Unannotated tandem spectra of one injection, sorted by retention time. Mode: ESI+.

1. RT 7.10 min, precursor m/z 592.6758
productMz: [592.676, 284.994, 299.046, 310.299, 311.135, 355.058, 589.394]
h: [999, 19, 11, 10, 10, 10, 10]

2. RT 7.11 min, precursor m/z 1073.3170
productMz: [355.061, 371.092, 429.082, 299.049, 356.061, 359.019, 357.058, 445.114, 372.093, 430.083, 223.045, 373.087, 284.996, 360.020]
h: [999, 445, 370, 363, 344, 331, 209, 174, 171, 144, 130, 126, 125, 111]

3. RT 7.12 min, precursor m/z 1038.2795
productMz: [355.059, 299.049, 239.078, 359.020, 356.061, 225.023, 429.082, 415.030, 281.036, 300.049, 221.065, 167.031, 301.044, 284.996]
h: [999, 689, 515, 387, 303, 276, 237, 236, 224, 196, 191, 173, 153, 151]

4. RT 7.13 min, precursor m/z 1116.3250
productMz: [355.060, 429.081, 356.060, 299.048, 359.018, 371.091, 239.076, 430.084, 357.060, 445.112, 503.104, 415.033, 372.093, 281.036]
h: [999, 381, 337, 317, 308, 291, 207, 204, 166, 162, 134, 132, 124, 120]

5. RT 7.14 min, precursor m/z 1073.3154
productMz: [355.060, 371.092, 429.082, 356.061, 359.019, 299.049, 357.058, 445.114, 372.093, 430.083, 284.996, 373.089, 360.019, 223.045]
h: [999, 471, 362, 343, 338, 334, 215, 161, 147, 138, 124, 117, 115, 109]

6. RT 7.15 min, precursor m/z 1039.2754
productMz: [355.060, 299.048, 239.078, 359.020, 356.059, 225.024, 429.084, 221.065, 167.031, 300.049, 281.037, 149.020, 357.061, 415.028]
h: [999, 663, 555, 375, 340, 273, 231, 228, 220, 204, 198, 184, 161, 158]

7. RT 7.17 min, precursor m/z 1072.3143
productMz: [355.060, 371.092, 359.019, 429.082, 356.061, 299.049, 445.114, 372.093, 357.058, 430.083, 223.044, 284.996, 360.019, 373.085]
h: [999, 453, 355, 351, 340, 327, 184, 183, 171, 139, 137, 133, 109, 102]

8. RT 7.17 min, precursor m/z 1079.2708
productMz: [1077.271, 1079.270, 357.059, 355.060, 356.061, 373.089, 431.082, 358.059, 371.093, 299.050, 359.020, 372.095, 429.080, 360.020]
h: [999, 910, 367, 358, 308, 197, 186, 172, 164, 156, 144, 144, 128, 113]

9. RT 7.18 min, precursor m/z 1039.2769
productMz: [355.061, 299.049, 239.076, 359.018, 356.060, 167.032, 221.066, 429.082, 300.049, 281.038, 225.024, 360.018, 415.030, 149.019]
h: [999, 768, 603, 417, 331, 230, 227, 227, 226, 224, 215, 173, 172, 160]

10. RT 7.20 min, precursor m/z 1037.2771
productMz: [355.060, 299.049, 239.077, 359.020, 356.060, 221.066, 429.081, 225.025, 415.031, 281.037, 300.049, 357.057, 167.031, 149.018]
h: [999, 741, 574, 434, 350, 299, 272, 270, 248, 239, 232, 208, 205, 205]

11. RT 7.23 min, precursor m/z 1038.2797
productMz: [355.060, 299.049, 239.077, 359.019, 356.060, 225.025, 415.030, 429.081, 300.047, 221.065, 281.037, 357.059, 167.031, 149.018]
h: [999, 790, 573, 470, 304, 302, 266, 259, 248, 238, 231, 185, 185, 164]

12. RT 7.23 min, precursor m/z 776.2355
productMz: [355.061, 356.061, 299.049, 359.021, 371.092, 223.044, 429.080, 285.000, 357.057, 360.021, 430.083, 300.049, 445.118, 281.040]
h: [999, 400, 392, 369, 282, 242, 196, 194, 168, 135, 127, 108, 107, 102]

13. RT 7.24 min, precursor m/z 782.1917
productMz: [782.191, 356.062, 357.062, 361.017, 355.058, 299.047, 300.049, 360.017, 359.022, 284.993, 432.080, 375.085, 362.020, 372.098]
h: [999, 107, 105, 98, 93, 82, 75, 68, 64, 62, 62, 58, 56, 51]

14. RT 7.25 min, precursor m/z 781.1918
productMz: [781.191, 355.059, 356.060, 357.060, 299.051, 361.017, 359.020, 360.022, 223.044, 284.994, 373.086, 358.057, 301.046, 371.089]
h: [999, 198, 153, 140, 110, 83, 82, 80, 78, 70, 60, 60, 59, 51]

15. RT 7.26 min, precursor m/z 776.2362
productMz: [355.060, 299.049, 359.019, 371.092, 223.045, 356.061, 429.082, 284.996, 357.059, 297.070, 167.031, 300.050, 373.086, 372.093]
h: [999, 451, 407, 369, 349, 262, 252, 244, 212, 136, 131, 128, 118, 117]

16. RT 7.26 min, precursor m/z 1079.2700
productMz: [1077.272, 1079.268, 355.061, 357.059, 356.062, 431.081, 373.089, 299.052, 371.092, 359.019, 372.092, 358.059, 360.020, 430.084]
h: [999, 880, 482, 453, 368, 245, 223, 198, 195, 183, 169, 158, 155, 148]

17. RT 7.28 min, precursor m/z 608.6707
productMz: [608.671, 352.385, 296.318, 590.663, 353.387, 297.321, 591.666, 300.313, 282.308, 356.379, 354.389, 355.061, 325.354, 284.996]
h: [999, 198, 194, 60, 52, 44, 38, 25, 12, 11, 10, 9, 8, 7]

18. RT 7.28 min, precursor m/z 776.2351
productMz: [355.060, 299.049, 359.018, 356.062, 223.045, 371.092, 429.083, 284.996, 357.058, 360.020, 300.051, 281.036, 341.007, 372.094]
h: [999, 505, 438, 384, 335, 310, 229, 214, 208, 134, 134, 133, 118, 109]

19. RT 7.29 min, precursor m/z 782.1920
productMz: [782.191, 357.058, 355.059, 356.063, 300.049, 358.059, 223.045, 301.047, 286.996, 360.021, 361.013, 373.088, 224.048, 359.020]
h: [999, 193, 103, 77, 69, 68, 60, 54, 52, 51, 46, 39, 38, 38]

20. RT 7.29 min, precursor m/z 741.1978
productMz: [299.048, 359.019, 149.018, 167.032, 281.037, 239.080, 415.028, 300.051, 225.023, 147.039, 360.020, 416.033, 341.009, 355.062]
h: [999, 532, 337, 314, 266, 261, 231, 230, 225, 198, 187, 175, 161, 154]

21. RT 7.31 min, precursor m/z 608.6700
productMz: [608.670, 296.319, 352.384, 590.661, 297.321, 353.387, 356.375, 591.662, 300.312, 606.694, 284.998, 355.064, 324.352, 298.326]
h: [999, 200, 163, 76, 49, 45, 28, 19, 19, 14, 11, 11, 9, 8]

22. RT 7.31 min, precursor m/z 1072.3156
productMz: [355.060, 371.092, 429.082, 356.061, 359.019, 299.049, 445.115, 372.093, 357.059, 430.083, 284.995, 223.046, 360.020, 373.087]
h: [999, 505, 370, 322, 314, 301, 184, 172, 150, 137, 122, 109, 97, 94]

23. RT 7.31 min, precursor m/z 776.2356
productMz: [355.060, 299.048, 356.061, 359.018, 223.044, 371.092, 284.996, 357.060, 429.081, 360.021, 281.035, 372.091, 300.049, 225.024]
h: [999, 444, 409, 395, 282, 267, 245, 210, 202, 162, 150, 137, 130, 118]

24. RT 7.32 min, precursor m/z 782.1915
productMz: [782.193, 357.060, 355.063, 356.061, 361.018, 300.048, 373.083, 224.047, 359.020, 284.999, 360.023, 281.037, 299.051, 359.062]
h: [999, 185, 160, 142, 135, 94, 78, 72, 64, 62, 58, 53, 53, 51]

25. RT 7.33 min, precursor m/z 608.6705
productMz: [608.670, 352.384, 296.319, 590.664, 353.387, 297.322, 591.660, 300.313, 356.379, 324.350, 355.062, 606.688, 282.301, 338.369]
h: [999, 220, 196, 85, 54, 41, 35, 30, 24, 15, 14, 11, 9, 9]

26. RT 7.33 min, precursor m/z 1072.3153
productMz: [355.060, 371.092, 429.083, 359.019, 299.048, 356.061, 357.058, 445.114, 372.094, 430.083, 223.045, 360.020, 284.995, 431.082]
h: [999, 499, 390, 350, 331, 308, 191, 177, 166, 155, 132, 108, 108, 90]

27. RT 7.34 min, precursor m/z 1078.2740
productMz: [355.060, 357.059, 356.061, 1078.272, 299.049, 371.092, 431.080, 359.018, 372.092, 373.091, 430.083, 358.060, 361.018, 360.022]
h: [999, 662, 648, 564, 459, 428, 387, 377, 323, 315, 286, 266, 264, 256]

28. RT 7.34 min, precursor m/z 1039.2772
productMz: [355.060, 299.048, 239.078, 359.018, 356.060, 429.083, 225.024, 167.032, 149.018, 300.052, 221.065, 415.029, 357.057, 281.037]
h: [999, 768, 745, 531, 381, 280, 275, 272, 257, 241, 221, 213, 208, 181]

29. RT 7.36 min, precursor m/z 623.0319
productMz: [623.031, 540.004, 477.986, 558.015, 455.983, 393.962, 475.989, 413.971, 415.967, 620.706, 331.942, 541.005, 351.950, 289.931]
h: [999, 874, 336, 277, 193, 185, 182, 124, 120, 107, 104, 93, 80, 65]

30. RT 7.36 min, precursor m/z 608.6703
productMz: [608.670, 296.319, 352.383, 353.391, 590.660, 297.323, 591.662, 356.384, 606.692, 355.060, 324.352, 300.312, 354.392, 282.304]
h: [999, 207, 173, 62, 58, 43, 30, 17, 14, 14, 11, 11, 8, 7]

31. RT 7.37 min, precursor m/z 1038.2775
productMz: [355.059, 299.049, 239.077, 359.018, 356.061, 429.083, 415.031, 225.024, 167.031, 357.057, 149.018, 300.052, 221.065, 281.036]
h: [999, 735, 642, 477, 376, 317, 314, 281, 253, 253, 245, 231, 221, 196]

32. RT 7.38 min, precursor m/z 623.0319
productMz: [623.031, 540.005, 477.985, 558.014, 393.963, 475.989, 455.982, 331.943, 415.967, 413.970, 620.706, 541.006, 351.951, 457.979]
h: [999, 876, 326, 261, 210, 197, 165, 130, 127, 119, 114, 90, 76, 65]

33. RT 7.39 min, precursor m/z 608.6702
productMz: [608.670, 296.319, 352.383, 590.661, 353.388, 297.322, 300.313, 591.663, 356.379, 606.683, 324.350, 338.366, 282.302, 301.317]
h: [999, 214, 184, 77, 59, 47, 32, 32, 20, 14, 14, 10, 10, 9]

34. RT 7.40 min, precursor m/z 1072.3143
productMz: [355.060, 371.093, 429.082, 359.019, 356.061, 299.049, 372.093, 445.115, 357.058, 430.083, 223.046, 284.994, 300.048, 360.020]
h: [999, 451, 415, 379, 317, 306, 200, 190, 175, 172, 150, 136, 112, 112]

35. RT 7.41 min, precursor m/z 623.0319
productMz: [623.032, 540.004, 477.985, 558.015, 393.964, 475.990, 455.983, 620.708, 413.969, 415.967, 541.008, 331.943, 351.951, 289.930]
h: [999, 821, 323, 276, 173, 160, 150, 118, 113, 112, 102, 98, 65, 61]

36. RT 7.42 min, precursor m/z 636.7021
productMz: [636.703, 324.351, 352.385, 618.696, 353.392, 296.319, 325.364, 356.380, 634.156, 619.699, 328.348, 634.707, 338.369, 407.221]
h: [999, 172, 114, 61, 41, 31, 23, 22, 17, 16, 15, 14, 13, 13]

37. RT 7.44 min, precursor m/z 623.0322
productMz: [623.032, 540.004, 477.985, 558.015, 393.963, 475.989, 455.982, 413.970, 620.707, 415.965, 331.943, 541.006, 351.951, 457.979]
h: [999, 884, 343, 302, 234, 219, 173, 133, 116, 116, 110, 107, 85, 68]

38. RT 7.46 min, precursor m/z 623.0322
productMz: [623.032, 540.004, 477.985, 558.015, 475.989, 393.963, 455.982, 620.707, 413.970, 415.966, 541.006, 331.943, 351.949, 289.930]
h: [999, 939, 353, 313, 218, 196, 195, 148, 134, 123, 106, 101, 84, 76]

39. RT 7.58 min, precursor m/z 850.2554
productMz: [355.060, 299.050, 356.061, 371.093, 359.018, 223.045, 429.081, 372.093, 284.994, 357.060, 360.018, 297.069, 430.083, 281.037]
h: [999, 462, 394, 360, 341, 241, 236, 197, 149, 148, 127, 127, 119, 119]

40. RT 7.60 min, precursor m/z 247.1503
productMz: [124.057, 148.061, 165.089, 107.027, 125.061, 189.095]
h: [999, 205, 105, 89, 72, 27]

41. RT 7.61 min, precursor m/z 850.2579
productMz: [355.060, 356.062, 299.050, 371.092, 359.017, 429.084, 357.058, 284.997, 223.045, 372.092, 430.082, 445.113, 225.025, 297.068]
h: [999, 403, 324, 309, 270, 245, 195, 184, 172, 113, 113, 93, 89, 86]

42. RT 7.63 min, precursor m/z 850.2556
productMz: [355.060, 299.048, 371.092, 356.061, 359.021, 429.082, 223.046, 357.059, 284.996, 372.094, 281.037, 430.084, 360.020, 445.115]
h: [999, 397, 397, 371, 365, 213, 208, 162, 132, 129, 111, 108, 105, 97]

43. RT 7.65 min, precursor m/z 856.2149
productMz: [856.211, 357.060, 356.060, 355.062, 299.048, 358.060, 301.049, 223.045, 361.017, 373.090, 359.019, 225.032, 371.091, 284.994]
h: [999, 289, 216, 210, 110, 104, 101, 101, 97, 93, 87, 77, 69, 67]

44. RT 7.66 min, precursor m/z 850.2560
productMz: [355.060, 356.061, 299.049, 371.092, 359.020, 223.045, 429.083, 357.058, 372.093, 284.996, 300.051, 360.020, 341.010, 445.113]
h: [999, 389, 362, 336, 330, 232, 231, 196, 161, 153, 122, 114, 100, 95]

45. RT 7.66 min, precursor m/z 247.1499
productMz: [124.057, 148.059, 165.089, 107.028, 189.090, 125.062]
h: [999, 256, 137, 58, 47, 35]

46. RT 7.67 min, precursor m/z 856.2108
productMz: [856.210, 357.059, 356.062, 355.061, 373.089, 431.081, 358.061, 301.046, 371.092, 223.045, 299.051, 361.014, 374.085, 359.018]
h: [999, 317, 217, 206, 131, 128, 124, 122, 121, 107, 100, 95, 87, 86]

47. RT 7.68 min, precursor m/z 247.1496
productMz: [124.057, 148.060, 165.091, 125.060, 83.023, 107.029, 189.089]
h: [999, 201, 126, 100, 57, 57, 39]

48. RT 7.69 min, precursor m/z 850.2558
productMz: [355.060, 299.048, 371.091, 356.062, 359.019, 223.045, 284.994, 357.056, 429.083, 372.092, 360.022, 430.084, 341.007, 445.113]
h: [999, 386, 336, 335, 326, 249, 210, 195, 174, 119, 116, 113, 105, 104]

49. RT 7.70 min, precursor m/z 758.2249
productMz: [299.048, 359.019, 239.078, 355.060, 281.037, 415.030, 300.049, 429.082, 360.022, 149.018, 225.026, 167.032, 503.104, 344.967]
h: [999, 503, 465, 372, 348, 329, 265, 264, 246, 242, 237, 225, 197, 188]

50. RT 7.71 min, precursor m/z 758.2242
productMz: [299.048, 359.019, 239.077, 355.059, 415.028, 300.051, 281.036, 503.104, 225.025, 360.018, 341.008, 429.080, 361.017, 301.046]
h: [999, 616, 424, 386, 313, 302, 262, 244, 231, 227, 225, 202, 185, 179]

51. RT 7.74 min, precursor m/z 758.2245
productMz: [299.048, 359.018, 239.077, 355.062, 415.030, 281.037, 300.049, 149.018, 225.026, 167.031, 429.081, 301.045, 503.101, 221.066]
h: [999, 444, 351, 343, 286, 238, 217, 214, 193, 183, 152, 141, 133, 130]

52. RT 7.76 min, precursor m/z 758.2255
productMz: [299.049, 359.019, 355.060, 239.077, 167.031, 300.050, 225.024, 149.018, 281.037, 429.084, 503.104, 415.027, 360.020, 221.066]
h: [999, 577, 416, 326, 321, 303, 281, 267, 254, 241, 215, 212, 207, 158]

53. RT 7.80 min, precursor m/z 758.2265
productMz: [299.049, 359.021, 239.076, 415.029, 355.060, 429.082, 149.018, 281.036, 300.049, 167.031, 225.024, 503.103, 360.020, 221.065]
h: [999, 526, 351, 310, 310, 274, 272, 269, 228, 222, 220, 190, 171, 141]

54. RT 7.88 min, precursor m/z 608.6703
productMz: [608.670, 296.318, 352.384, 590.659, 353.388, 297.321, 591.664, 356.381, 606.690, 324.351, 300.315, 301.324, 338.368, 298.324]
h: [999, 219, 162, 76, 61, 61, 48, 24, 18, 16, 15, 14, 13, 10]

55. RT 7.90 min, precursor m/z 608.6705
productMz: [608.670, 352.384, 296.318, 590.659, 353.388, 297.323, 591.665, 356.378, 300.312, 338.369, 606.693, 324.353, 438.192, 354.387]
h: [999, 187, 180, 61, 48, 44, 30, 20, 16, 13, 12, 11, 9, 7]

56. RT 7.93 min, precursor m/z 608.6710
productMz: [608.671, 296.318, 352.385, 353.388, 590.660, 297.322, 591.667, 300.311, 356.379, 324.351, 437.189, 282.302, 338.363, 606.686]
h: [999, 245, 208, 68, 66, 53, 39, 30, 27, 15, 12, 12, 11, 7]

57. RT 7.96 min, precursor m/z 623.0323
productMz: [623.032, 540.004, 477.985, 620.707, 558.016, 393.964, 475.989, 455.982, 413.970, 415.966, 331.943, 541.007, 351.951, 289.930]
h: [999, 882, 341, 323, 263, 248, 241, 172, 157, 115, 111, 102, 89, 81]

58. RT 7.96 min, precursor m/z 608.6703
productMz: [608.671, 296.318, 352.385, 590.658, 353.389, 297.323, 591.661, 356.381, 300.314, 324.355, 338.367, 606.688, 357.381, 282.306]
h: [999, 174, 167, 58, 56, 39, 33, 23, 21, 11, 11, 10, 8, 8]

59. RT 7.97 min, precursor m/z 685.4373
productMz: [685.437, 208.897, 132.959]
h: [999, 51, 49]

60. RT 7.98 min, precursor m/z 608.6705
productMz: [608.670, 296.319, 352.384, 353.387, 590.658, 297.322, 591.663, 300.314, 356.378, 606.691, 324.352, 282.304, 338.369, 354.390]
h: [999, 213, 185, 60, 55, 45, 32, 29, 27, 14, 13, 11, 10, 9]

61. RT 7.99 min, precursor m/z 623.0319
productMz: [623.031, 540.004, 477.985, 620.706, 558.015, 455.983, 475.990, 393.964, 413.970, 331.942, 415.965, 541.006, 351.950, 457.979]
h: [999, 731, 291, 278, 239, 151, 150, 146, 101, 99, 98, 93, 63, 42]

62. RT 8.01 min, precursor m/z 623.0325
productMz: [623.032, 540.004, 477.984, 620.707, 558.017, 393.963, 475.990, 455.984, 413.969, 331.942, 415.966, 351.950, 541.008, 291.924]
h: [999, 803, 385, 293, 282, 198, 192, 177, 157, 128, 120, 98, 84, 50]

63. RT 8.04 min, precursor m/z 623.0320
productMz: [623.031, 540.004, 477.985, 620.706, 558.015, 475.989, 455.981, 393.963, 413.971, 541.008, 331.943, 415.968, 351.950, 289.929]
h: [999, 883, 308, 291, 282, 178, 171, 168, 98, 92, 90, 89, 82, 60]

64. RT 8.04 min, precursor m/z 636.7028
productMz: [636.703, 324.352, 352.385, 618.695, 353.388, 325.355, 619.695, 634.705, 634.140, 310.334, 296.318, 437.187, 633.519, 205.022]
h: [999, 156, 142, 62, 56, 42, 30, 19, 18, 16, 15, 15, 15, 13]

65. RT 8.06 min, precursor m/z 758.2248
productMz: [299.049, 359.019, 239.077, 355.060, 415.030, 167.031, 300.049, 149.019, 281.036, 225.024, 429.083, 360.018, 301.047, 221.066]
h: [999, 692, 360, 347, 339, 312, 294, 290, 269, 234, 225, 182, 173, 164]

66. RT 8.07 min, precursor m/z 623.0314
productMz: [623.032, 540.004, 620.707, 477.984, 558.014, 393.962, 475.991, 455.983, 413.972, 415.966, 541.008, 331.943, 289.930, 457.981]
h: [999, 863, 338, 334, 325, 169, 153, 141, 128, 112, 94, 87, 63, 53]

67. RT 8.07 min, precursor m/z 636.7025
productMz: [636.702, 352.385, 324.352, 325.358, 619.702, 618.688, 353.386, 328.350, 635.154, 633.451, 634.416, 356.375, 310.336, 123.010]
h: [999, 149, 106, 44, 42, 37, 35, 24, 21, 20, 17, 15, 12, 11]

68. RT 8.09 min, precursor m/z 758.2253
productMz: [299.049, 359.020, 355.060, 239.077, 415.029, 429.083, 300.049, 149.018, 167.031, 281.037, 225.025, 503.103, 360.020, 221.066]
h: [999, 557, 367, 350, 327, 311, 309, 302, 295, 262, 232, 185, 175, 161]

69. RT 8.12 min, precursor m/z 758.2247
productMz: [299.049, 359.019, 415.030, 239.077, 355.061, 281.037, 300.049, 429.084, 149.018, 167.032, 225.024, 503.105, 341.007, 360.021]
h: [999, 566, 370, 359, 335, 294, 270, 265, 259, 258, 212, 164, 153, 149]

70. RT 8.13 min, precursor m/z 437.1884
productMz: [437.188, 100.078, 303.107, 209.058, 114.096]
h: [999, 103, 62, 58, 53]

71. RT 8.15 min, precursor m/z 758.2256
productMz: [299.049, 359.019, 239.078, 355.059, 415.029, 281.037, 149.018, 167.031, 300.049, 225.024, 429.081, 503.103, 341.008, 360.019]
h: [999, 552, 397, 332, 327, 305, 285, 273, 269, 227, 204, 194, 170, 170]

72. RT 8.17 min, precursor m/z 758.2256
productMz: [299.048, 359.019, 239.077, 355.060, 167.031, 415.031, 300.050, 281.038, 149.019, 225.024, 429.082, 503.104, 360.020, 341.007]
h: [999, 510, 387, 344, 338, 318, 318, 294, 276, 241, 240, 203, 197, 165]

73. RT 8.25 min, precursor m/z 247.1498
productMz: [124.057, 148.060, 107.029, 165.089, 125.059, 80.912]
h: [999, 212, 145, 107, 78, 23]

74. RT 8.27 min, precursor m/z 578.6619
productMz: [578.660, 575.418]
h: [999, 94]

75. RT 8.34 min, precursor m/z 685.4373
productMz: [685.438, 685.315]
h: [999, 7]

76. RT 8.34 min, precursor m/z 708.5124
productMz: [551.326, 607.391, 495.260, 663.451, 664.455, 552.330, 608.395, 439.198, 496.262, 553.331, 497.269, 609.390, 383.139, 708.509]
h: [999, 996, 859, 750, 385, 357, 344, 232, 178, 92, 67, 66, 57, 57]

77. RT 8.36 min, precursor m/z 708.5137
productMz: [495.263, 551.326, 607.388, 663.457, 496.266, 552.329, 608.397, 664.462, 439.196, 665.452, 553.340, 383.134, 440.202, 497.266]
h: [999, 970, 779, 720, 345, 308, 296, 271, 204, 95, 91, 74, 72, 65]

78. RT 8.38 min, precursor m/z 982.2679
productMz: [355.061, 371.092, 356.062, 429.084, 445.112, 357.055, 299.048, 359.022, 372.094, 373.073, 223.046, 430.085, 284.993, 446.121]
h: [999, 502, 311, 274, 263, 208, 207, 164, 162, 153, 146, 140, 107, 102]

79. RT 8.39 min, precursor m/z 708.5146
productMz: [551.329, 495.264, 607.392, 663.456, 608.395, 496.271, 664.461, 552.328, 439.203, 553.337, 609.396, 440.203, 665.460, 383.136]
h: [999, 922, 899, 596, 551, 368, 316, 308, 128, 111, 78, 67, 59, 59]

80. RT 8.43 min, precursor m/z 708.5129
productMz: [551.327, 607.391, 495.263, 663.452, 552.331, 608.395, 664.459, 496.264, 439.198, 609.400, 665.460, 497.267, 553.331, 383.136]
h: [999, 829, 739, 589, 379, 360, 282, 227, 125, 102, 74, 69, 63, 30]

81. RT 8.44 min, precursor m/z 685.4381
productMz: [685.438]
h: [999]

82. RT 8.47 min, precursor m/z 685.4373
productMz: [685.437]
h: [999]

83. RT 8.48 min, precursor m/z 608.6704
productMz: [608.670, 296.319, 352.385, 590.657, 297.324, 353.388, 300.313, 591.668, 356.376, 324.350, 606.695, 605.424, 354.390, 437.188]
h: [999, 180, 177, 59, 55, 41, 29, 29, 18, 15, 15, 11, 9, 8]

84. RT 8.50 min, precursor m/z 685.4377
productMz: [685.438]
h: [999]

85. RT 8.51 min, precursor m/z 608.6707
productMz: [608.670, 296.317, 352.384, 590.662, 353.386, 297.321, 591.662, 300.313, 356.378, 324.351, 592.663, 282.300, 338.371, 606.693]
h: [999, 200, 163, 62, 47, 36, 34, 27, 27, 14, 11, 11, 10, 10]

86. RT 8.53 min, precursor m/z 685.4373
productMz: [685.438]
h: [999]

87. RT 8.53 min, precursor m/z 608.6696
productMz: [608.670, 352.385, 296.318, 590.658, 591.664, 353.388, 297.322, 300.313, 356.383, 324.345, 354.386, 437.187, 606.695, 282.305]
h: [999, 181, 176, 72, 42, 39, 28, 20, 17, 15, 15, 14, 12, 11]

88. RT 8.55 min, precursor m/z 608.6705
productMz: [608.671, 296.319, 352.385, 590.660, 297.322, 353.386, 606.694, 591.661, 300.313, 356.381, 301.315, 282.305, 338.365, 437.186]
h: [999, 183, 179, 79, 55, 51, 21, 20, 17, 17, 10, 10, 10, 9]

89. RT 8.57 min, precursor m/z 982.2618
productMz: [355.061, 371.091, 429.082, 359.021, 299.048, 356.061, 357.058, 300.050, 445.114, 223.046, 372.092, 284.995, 360.020, 430.084]
h: [999, 522, 323, 307, 303, 257, 248, 228, 196, 187, 172, 168, 160, 134]

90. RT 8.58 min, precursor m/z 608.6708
productMz: [608.671, 296.319, 352.383, 590.658, 353.388, 297.322, 300.314, 591.664, 356.384, 324.353, 338.373, 592.666, 282.299, 606.698]
h: [999, 205, 172, 88, 53, 49, 34, 31, 17, 14, 13, 10, 10, 7]

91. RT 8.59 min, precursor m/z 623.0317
productMz: [623.032, 540.005, 620.705, 477.985, 558.017, 455.983, 475.989, 415.963, 393.964, 541.005, 413.971, 331.941, 289.928, 351.949]
h: [999, 843, 516, 267, 232, 182, 161, 141, 137, 111, 107, 93, 58, 58]

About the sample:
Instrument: impact HD
Study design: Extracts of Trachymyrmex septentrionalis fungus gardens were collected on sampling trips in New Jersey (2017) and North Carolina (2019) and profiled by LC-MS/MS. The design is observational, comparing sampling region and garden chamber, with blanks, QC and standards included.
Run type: blank
Data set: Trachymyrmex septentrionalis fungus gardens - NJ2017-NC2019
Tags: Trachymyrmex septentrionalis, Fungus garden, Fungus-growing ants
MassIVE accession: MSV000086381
